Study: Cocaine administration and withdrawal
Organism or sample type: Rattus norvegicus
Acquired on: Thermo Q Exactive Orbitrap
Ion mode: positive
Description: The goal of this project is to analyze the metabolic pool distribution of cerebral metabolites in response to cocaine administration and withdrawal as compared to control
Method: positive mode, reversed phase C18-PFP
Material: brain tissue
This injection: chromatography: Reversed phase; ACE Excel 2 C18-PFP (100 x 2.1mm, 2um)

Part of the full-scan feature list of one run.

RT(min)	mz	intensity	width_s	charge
4.59	174.3	4.6e4	25	-
4.59	618.4	3.9e4	3	-
4.59	254.2	1.5e5	2	-
4.59	506.2	1.2e5	2	-
4.59	628.1	1.2e5	2	-
4.59	204.2	8.8e4	11	-
4.59	269.0	6.2e4	3	-
4.59	508.1	4.5e4	2	-
4.59	495.9	4.1e4	2	-
4.59	615.0	4.0e4	2	1
4.60	639.2	1.1e5	2	1
4.60	507.1	7.8e4	3	-
4.60	191.1	6.1e4	3	-
4.60	317.3	6.1e4	3	-
4.60	634.8	5.6e4	2	-
4.60	213.1	5.0e4	3	-
4.60	511.3	4.9e4	3	-
4.60	339.3	4.6e4	2	-
4.60	344.2	3.6e4	2	-
4.61	515.0	1.0e5	3	1
4.61	524.8	6.6e4	2	-
4.61	316.2	5.3e4	2	-
4.61	241.1	4.6e4	3	-
4.61	646.0	4.3e4	3	-
4.61	626.0	4.2e4	2	-
4.61	315.2	3.5e4	2	-
4.62	177.1	1.1e5	3	-
4.62	650.1	9.8e4	2	1
4.62	641.4	5.9e4	2	-
4.62	222.3	4.4e4	11	-
4.62	510.0	4.1e4	2	-
4.62	520.1	4.0e4	4	-
4.62	519.1	3.8e4	3	-
4.62	661.1	1.1e5	2	1
4.62	525.6	3.9e4	2	-
4.62	518.6	3.8e4	3	-
4.62	517.6	3.6e4	3	-
4.62	648.2	3.5e4	2	-
4.62	529.3	3.5e4	3	-
4.62	652.6	3.2e4	2	1
4.62	528.7	3.2e4	3	-
4.63	532.6	1.3e5	2	1
4.63	672.2	7.9e4	2	1
4.63	527.5	4.8e4	2	-
4.63	394.4	4.3e4	2	-
4.63	667.8	3.8e4	2	-
4.63	663.6	3.4e4	3	-
4.63	89.3	3.2e4	30	-
4.64	546.6	7.7e4	2	1
4.64	538.2	7.0e4	2	-
4.64	212.2	3.6e4	26	-
4.64	683.2	1.0e5	2	1
4.64	543.3	6.6e4	2	1
4.64	548.6	4.5e4	2	-
4.64	674.4	3.5e4	2	-
4.64	545.0	3.3e4	3	-
4.65	558.9	1.4e5	2	-
4.65	694.1	7.9e4	2	1
4.65	552.2	5.7e4	2	1
4.65	536.2	4.8e4	2	-
4.65	689.9	4.5e4	2	1
4.65	549.3	3.2e4	3	-
4.66	557.5	7.8e4	2	-
4.66	564.4	6.2e4	2	1
4.66	554.3	4.6e4	3	-
4.66	700.9	3.5e4	2	1
4.66	705.2	6.4e4	2	1
4.66	573.5	5.3e4	3	-
4.66	561.0	5.3e4	2	1
4.66	562.6	4.0e4	2	-
4.66	563.6	3.2e4	2	-
4.66	328.4	3.2e4	6	-
4.67	716.2	8.7e4	2	1
4.67	569.8	8.4e4	3	1
4.67	578.6	6.9e4	3	-
4.67	566.3	6.7e4	2	-
4.67	573.1	6.2e4	3	-
4.67	155.1	5.7e4	80	-
4.67	559.6	5.2e4	3	-
4.67	574.4	4.5e4	2	-
4.67	707.7	3.4e4	3	1
4.68	581.9	7.3e4	2	1
4.68	587.3	6.6e4	3	-
4.68	727.2	6.3e4	3	1
4.68	583.9	6.0e4	3	-
4.68	580.8	5.8e4	2	-
4.68	571.7	5.6e4	2	-
4.68	579.6	4.4e4	3	-
4.68	435.2	4.0e4	1	-
4.68	483.8	3.5e4	3	-
4.68	176.2	3.4e4	32	-
4.69	584.6	6.5e4	2	-
4.69	738.3	6.4e4	2	-
4.69	575.1	4.3e4	4	-
4.69	491.5	3.4e4	4	-
4.69	495.2	3.4e4	2	-
4.69	496.3	3.2e4	3	-
4.69	599.5	8.8e4	2	1
4.69	589.3	6.3e4	2	-
4.69	590.3	6.0e4	3	-
4.69	499.1	5.7e4	2	-
4.69	749.2	5.3e4	2	1
4.69	502.8	5.1e4	2	1
4.69	498.3	4.8e4	4	-
4.69	505.8	4.5e4	2	-
4.70	603.0	1.3e5	2	-
4.70	612.9	1.2e5	2	-
4.70	604.9	1.1e5	1	-
4.70	608.2	8.6e4	2	1
4.70	601.5	8.3e4	2	-
4.70	512.9	8.1e4	2	-
4.70	598.1	6.4e4	2	-
4.70	270.2	5.8e4	2	-
4.70	507.3	4.2e4	2	-
4.70	505.2	3.9e4	3	-
4.70	510.0	3.8e4	4	1
4.70	504.3	3.5e4	4	-
4.70	755.9	3.3e4	2	-
4.70	744.9	3.2e4	2	-
4.71	610.3	9.4e4	2	-
4.71	613.8	9.4e4	2	-
4.71	617.2	8.1e4	2	1
4.71	760.2	7.0e4	2	1
4.71	513.8	6.6e4	2	-
4.71	316.2	5.8e4	2	-
4.71	522.3	5.7e4	3	-
4.71	261.1	5.4e4	2	-
4.71	772.5	5.3e4	1	1
4.71	514.7	5.2e4	3	-
4.71	622.9	4.7e4	2	-
4.71	241.2	4.1e4	4	-
4.71	506.3	4.0e4	2	-
4.71	511.8	3.7e4	3	-
4.71	242.3	1.5e5	2	-
4.71	520.3	1.1e5	2	-
4.71	621.3	8.5e4	2	-
4.71	521.2	8.3e4	2	-
4.71	625.9	7.9e4	2	1
4.71	188.1	6.3e4	4	-
4.71	782.3	6.2e4	2	1
4.71	510.4	5.9e4	4	1
4.71	771.2	5.7e4	2	-
4.71	524.6	5.5e4	3	-
4.71	536.3	5.1e4	4	-
4.71	619.2	4.8e4	3	1
4.71	523.4	4.5e4	2	-
4.71	607.1	4.0e4	3	-
4.72	629.4	1.5e5	2	1
4.72	622.4	9.8e4	2	1
4.72	527.5	7.7e4	3	-
4.72	528.3	7.5e4	2	-
4.72	631.4	7.0e4	2	-
4.72	240.2	7.0e4	3	-
4.72	615.7	6.2e4	2	-
4.72	260.1	5.4e4	2	-
4.72	515.9	5.0e4	2	1
4.72	243.2	5.0e4	2	-
4.72	624.5	4.9e4	2	-
4.72	532.9	4.9e4	3	-
4.72	532.0	4.8e4	2	-
4.72	522.8	3.7e4	3	-
4.73	638.5	1.1e5	2	1
4.73	244.2	9.5e4	2	-
4.73	630.2	9.2e4	2	-
4.73	534.9	8.4e4	2	-
4.73	637.9	8.1e4	2	-
4.73	634.8	6.7e4	2	-
4.73	640.1	6.6e4	2	1
4.73	628.1	5.1e4	2	-
4.73	793.2	4.7e4	2	-
4.73	633.5	4.2e4	2	-
4.73	531.2	3.6e4	3	-
4.73	530.4	3.6e4	3	-
4.73	637.1	3.3e4	2	-
4.73	549.7	1.4e5	2	-
4.73	542.3	1.3e5	2	-
4.73	543.0	1.3e5	1	1
4.73	647.0	1.2e5	2	1
4.73	649.1	8.5e4	2	-
4.73	539.3	6.1e4	3	-
4.73	644.0	5.4e4	2	-
4.73	529.4	5.2e4	4	-
4.73	547.5	5.0e4	3	-
4.73	525.4	4.5e4	4	1
4.73	636.6	4.4e4	2	-
4.73	804.4	4.0e4	2	-
4.73	282.9	3.8e4	6	-
4.73	642.0	3.5e4	2	-
4.73	554.5	3.5e4	3	-
4.73	540.4	3.5e4	4	-
4.73	645.8	3.2e4	3	-
4.74	664.7	9.0e4	3	1
4.74	656.0	8.9e4	2	1
4.74	539.7	6.8e4	3	-
4.74	550.4	6.2e4	3	-
4.74	379.2	6.1e4	2	1
4.74	551.3	6.0e4	3	-
4.74	657.6	5.2e4	2	-
4.74	546.8	5.1e4	3	1
4.74	272.0	5.0e4	3	-
4.74	661.3	4.8e4	3	-
4.74	545.7	4.5e4	3	-
4.74	651.0	4.3e4	2	-
4.74	552.6	4.1e4	2	-
4.74	538.3	3.8e4	3	-
4.74	544.7	3.6e4	4	-
4.74	401.4	3.5e4	3	-
4.75	556.9	1.2e5	2	-
4.75	561.6	7.7e4	2	1
4.75	571.4	5.8e4	4	-
4.75	662.9	4.7e4	2	-
4.75	558.7	4.4e4	3	-
4.75	571.8	1.2e5	3	-
4.75	579.1	9.1e4	2	-
4.75	564.4	8.4e4	3	-
4.75	673.4	6.1e4	2	-
4.75	426.0	5.8e4	2	1
4.75	175.1	5.5e4	44	-
4.75	573.4	5.0e4	2	1
4.75	666.6	4.8e4	2	-
4.75	568.8	4.2e4	4	-
4.75	682.1	4.1e4	3	-
4.75	668.6	3.8e4	2	-
4.75	572.5	3.7e4	2	-
4.75	567.6	3.6e4	3	-
4.75	682.8	3.5e4	3	-
4.75	566.4	3.5e4	3	-
4.75	395.2	3.4e4	5	-
4.76	579.9	6.7e4	2	1
4.76	578.6	5.7e4	4	-
4.76	577.1	4.6e4	2	-
4.76	570.0	4.0e4	2	-
4.76	505.8	3.3e4	4	-
4.76	583.0	3.2e4	2	-
4.77	594.3	6.4e4	2	-
4.77	282.3	3.9e4	4	-
4.77	338.1	5.6e4	2	-
4.77	593.5	4.8e4	3	-
4.77	576.0	4.1e4	3	-
4.77	358.3	3.5e4	4	-
4.78	600.9	5.0e4	2	-
4.79	409.2	8.6e4	4	1
4.79	255.3	5.5e4	5	-
4.79	268.4	4.2e4	6	-
4.80	204.9	1.2e5	13	-
4.80	435.1	4.0e4	2	-
4.80	115.2	3.3e4	53	-
4.81	207.0	9.5e4	5	-
4.82	318.2	3.3e4	6	-
4.82	473.2	3.4e4	3	-
4.84	242.1	6.2e4	3	-
4.85	187.0	8.7e4	65	-
4.85	219.1	6.8e4	3	-
4.85	404.0	3.2e4	3	-
4.85	284.1	5.7e4	2	-
4.85	348.2	5.2e4	5	-
4.85	934.9	4.8e4	2	-
4.85	214.3	4.5e4	2	-
4.85	247.2	3.9e4	4	-
4.86	206.2	8.4e4	5	-
4.86	218.1	6.8e4	5	-
4.86	449.2	3.7e4	2	-
4.87	204.2	9.2e4	11	-
4.87	172.4	5.3e4	5	-
4.88	288.4	5.2e4	4	-
4.88	330.1	4.8e4	3	-
4.88	344.2	4.8e4	4	-
4.89	230.1	5.1e4	3	-
4.89	240.3	4.1e4	3	-
4.90	183.1	7.3e4	5	-
4.90	329.1	7.2e4	2	-
4.90	346.0	5.9e4	3	-
4.90	327.0	5.6e4	3	-
4.90	345.2	5.4e4	3	-
4.91	253.1	1.1e5	3	-
4.91	374.9	7.7e4	2	-
4.91	310.5	5.8e4	3	-
4.91	376.1	4.7e4	3	-
4.91	374.2	3.8e4	3	-
4.91	406.6	3.8e4	3	-
4.91	414.3	3.7e4	2	-
4.91	275.0	3.7e4	10	-
4.91	545.2	3.7e4	3	1
4.91	390.2	3.3e4	3	-
4.92	293.0	4.3e4	5	-
4.92	405.0	3.7e4	4	-
4.92	292.2	3.4e4	4	-
4.92	377.0	3.3e4	3	-
4.92	96.1	1.4e5	6	-
4.92	270.1	9.2e4	3	-
4.92	506.0	4.3e4	4	-
4.92	252.4	4.0e4	3	-
4.92	316.2	3.3e4	8	-
4.93	415.3	5.0e4	4	-
4.94	244.1	6.7e4	2	-
4.95	268.1	6.8e4	3	-
4.96	505.5	4.3e4	3	-
4.96	500.3	3.6e4	3	-
4.97	201.0	1.0e5	7	-
4.97	482.3	3.3e4	3	-
4.97	473.4	7.3e4	3	1
4.97	238.0	3.8e4	3	-
4.98	248.0	1.3e5	2	-
4.98	467.5	1.2e5	2	-
4.98	451.3	8.2e4	2	1
4.98	338.2	7.3e4	2	-
4.98	231.2	6.6e4	6	-
4.98	343.3	6.6e4	2	-
4.98	350.2	5.9e4	4	-
4.98	274.2	4.9e4	3	-
4.98	466.3	3.7e4	3	-
4.98	228.4	3.4e4	4	-
4.99	246.1	6.8e4	3	-
4.99	250.1	6.3e4	2	-
5.00	304.1	4.8e4	3	-
5.01	232.1	1.4e5	2	-
5.01	196.8	1.2e5	29	-
5.01	215.2	1.0e5	2	-
5.01	264.0	9.5e4	2	-
5.01	269.2	9.2e4	3	-
5.01	263.2	9.0e4	3	-
5.01	214.3	5.1e4	3	-
5.02	326.5	1.5e5	2	1
5.02	221.2	4.6e4	6	-
5.02	258.0	1.2e5	2	-
5.02	254.1	1.1e5	2	-
5.02	340.3	6.4e4	2	-
5.02	241.1	5.5e4	3	-
5.02	237.2	4.7e4	9	-
5.03	299.3	9.2e4	2	-
5.03	332.2	6.9e4	3	-
5.03	294.1	6.7e4	3	-
5.03	298.3	4.6e4	2	-
5.03	291.2	4.4e4	4	-
5.03	337.2	3.9e4	3	-
5.04	398.3	3.9e4	3	-
5.05	329.4	8.5e4	2	-
5.05	248.1	8.2e4	2	-
5.05	447.0	6.6e4	1	-
5.05	558.4	4.5e4	3	1
5.05	366.4	3.8e4	2	-
5.05	399.2	3.5e4	7	-
5.05	563.4	3.5e4	5	1
5.05	239.3	9.6e4	2	-
5.05	295.2	7.1e4	3	-
5.05	233.3	4.4e4	3	-
5.05	373.3	3.4e4	7	-
5.05	622.5	3.2e4	3	1
5.06	216.3	9.5e4	4	-
5.06	389.2	7.6e4	2	-
5.06	333.2	5.6e4	5	-
5.06	402.3	4.6e4	4	-
5.06	391.2	3.6e4	6	-
5.07	339.3	4.9e4	2	-
5.07	342.3	4.5e4	2	-
5.07	357.2	4.0e4	4	-
5.07	372.3	3.5e4	8	-
5.07	284.1	1.2e5	2	-
5.08	368.4	9.1e4	2	1
5.08	309.2	3.5e4	6	-
5.08	394.3	3.4e4	3	-
5.09	267.2	1.4e5	2	-
5.09	454.1	8.1e4	3	-
5.09	261.3	8.0e4	2	-
5.09	520.0	6.8e4	4	1
5.09	96.0	6.3e4	3	-
5.09	326.2	5.4e4	2	-
5.09	519.1	5.3e4	3	-
5.09	503.1	3.4e4	4	-
5.10	539.5	1.0e5	2	-
5.10	325.2	9.4e4	2	-
5.10	570.2	9.2e4	3	1
5.10	523.2	4.4e4	2	-
5.10	525.3	3.7e4	6	-
5.10	545.6	3.3e4	2	-
5.11	282.4	5.2e4	4	-
5.11	511.3	3.5e4	2	-
5.11	538.2	3.2e4	3	-
5.12	277.2	1.1e5	3	-
5.12	251.2	1.0e5	3	-
5.12	388.2	4.4e4	3	-
5.12	244.1	1.0e5	4	-
5.12	276.1	5.0e4	8	-
5.12	621.4	4.2e4	2	-
5.12	275.2	3.2e4	7	-
5.12	351.2	3.2e4	10	-
5.13	225.1	1.3e5	2	1
5.13	243.1	1.2e5	3	-
5.13	265.2	9.5e4	2	-
5.13	259.4	8.9e4	2	-
5.14	344.0	6.8e4	2	-
5.14	236.2	6.2e4	2	-
5.14	327.3	6.0e4	4	-
5.14	195.7	5.2e4	4	-
5.14	345.1	3.9e4	5	-
5.14	594.4	3.4e4	7	-
5.15	383.0	1.0e5	2	1
5.15	428.4	9.5e4	2	-
5.15	377.3	5.3e4	2	-
5.15	429.5	4.7e4	3	-
